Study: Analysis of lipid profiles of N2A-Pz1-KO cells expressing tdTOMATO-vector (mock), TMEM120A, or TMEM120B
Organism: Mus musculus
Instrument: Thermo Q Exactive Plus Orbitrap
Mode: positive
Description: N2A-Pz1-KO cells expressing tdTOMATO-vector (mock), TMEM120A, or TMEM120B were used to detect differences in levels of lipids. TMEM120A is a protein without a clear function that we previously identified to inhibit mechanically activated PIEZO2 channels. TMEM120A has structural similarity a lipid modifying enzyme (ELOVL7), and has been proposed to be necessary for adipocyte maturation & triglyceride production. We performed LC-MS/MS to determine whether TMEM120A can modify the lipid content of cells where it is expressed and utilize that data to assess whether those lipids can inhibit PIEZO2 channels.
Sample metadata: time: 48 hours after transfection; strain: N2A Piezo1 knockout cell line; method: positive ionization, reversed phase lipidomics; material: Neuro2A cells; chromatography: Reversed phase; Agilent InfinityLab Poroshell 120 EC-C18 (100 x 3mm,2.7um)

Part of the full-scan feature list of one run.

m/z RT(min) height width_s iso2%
700.572 13.19 3.5e6 11 12
636.495 13.19 2.4e6 13 -
729.590 13.21 6.8e6 13 -
1438.083 13.23 1.2e7 8 37
738.505 13.23 2.0e6 17 -
790.558 13.26 5.0e7 15 13
794.589 13.26 1.4e7 21 -
840.574 13.26 5.4e6 14 -
793.613 13.26 5.2e6 14 -
730.593 13.26 3.4e6 12 -
720.950 13.26 2.5e6 9 -
1464.098 13.27 2.5e7 10 39
732.553 13.29 5.5e8 14 11
908.621 13.29 1.1e7 12 16
891.594 13.29 4.5e6 11 17
733.522 13.29 2.0e6 12 -
705.591 13.30 3.9e6 11 -
841.577 13.30 2.9e6 14 -
743.543 13.30 2.5e6 10 -
716.558 13.30 2.2e6 20 -
754.534 13.32 1.6e7 14 -
792.610 13.32 1.1e7 14 -
631.565 13.32 6.1e6 13 13
792.327 13.32 2.5e6 15 -
732.270 13.34 5.3e7 15 4
536.503 13.34 3.2e6 13 -
717.590 13.34 3.0e6 13 14
749.296 13.36 2.1e7 15 5
806.568 13.36 1.5e7 14 -
1490.114 13.36 1.4e7 10 47
754.251 13.36 6.6e6 15 7
816.574 13.37 5.5e6 15 -
690.506 13.38 8.6e6 14 -
1516.129 13.38 6.3e6 12 -
721.557 13.38 4.7e6 16 -
1514.114 13.38 2.6e6 8 -
733.957 13.38 2.3e6 12 -
758.568 13.40 2.8e8 15 12
694.538 13.40 2.3e6 15 -
782.568 13.41 4.5e7 14 11
780.550 13.42 1.0e7 14 -
761.577 13.42 7.0e6 14 -
1517.133 13.42 5.4e6 12 -
720.553 13.44 1.1e7 14 -
1485.158 13.44 2.7e6 6 -
764.521 13.45 6.7e6 13 -
776.579 13.45 2.9e6 13 -
1511.174 13.45 2.8e6 8 -
1540.129 13.45 2.7e6 10 -
818.626 13.46 4.5e6 13 -
820.605 13.46 3.4e6 18 -
283.299 13.46 3.2e6 10 -
753.612 13.48 8.6e7 11 11
692.558 13.48 6.2e7 12 10
832.584 13.48 9.2e6 12 -
752.606 13.48 5.8e6 11 -
1566.143 13.48 2.1e6 10 -
240.268 13.49 3.3e7 10 2
241.252 13.49 7.3e6 10 -
766.573 13.49 2.7e6 15 -
742.574 13.49 2.7e6 9 -
1542.143 13.49 2.4e6 16 -
746.568 13.50 4.6e7 11 11
808.584 13.50 4.4e7 11 -
740.521 13.50 1.5e7 10 11
716.522 13.50 1.5e7 13 10
862.615 13.50 3.1e6 12 -
1450.119 13.50 2.7e6 12 -
660.307 13.52 7.1e6 9 -
369.351 13.52 5.3e6 10 -
677.334 13.52 3.0e6 9 -
756.621 13.52 2.0e6 12 -
836.600 13.53 2.0e7 14 16
1476.135 13.53 3.0e6 9 -
775.594 13.53 2.4e6 14 -
784.584 13.54 7.3e7 12 -
731.605 13.54 3.0e7 10 11
790.537 13.54 6.8e6 10 14
746.285 13.54 3.0e6 9 -
802.347 13.54 2.1e6 8 -
266.284 13.56 9.7e6 9 -
718.574 13.57 1.5e8 10 11
849.289 13.57 1.0e7 9 7
267.268 13.57 3.6e6 8 -
854.245 13.57 3.3e6 7 -
1466.112 13.57 2.1e6 6 -
1543.148 13.57 2.1e6 16 -
1487.174 13.57 2.0e6 6 45
734.568 13.58 2.8e8 10 11
832.263 13.58 2.2e7 9 5
766.537 13.58 2.2e7 11 11
772.584 13.58 2.1e7 11 15
756.551 13.58 7.5e6 7 -
834.600 13.58 7.2e6 26 -
1452.134 13.58 5.5e6 6 37
1468.129 13.58 5.4e6 6 44
740.555 13.58 3.9e6 10 -
1493.133 13.58 3.2e6 11 -
794.625 13.60 7.2e7 9 13
742.538 13.60 5.0e6 21 -
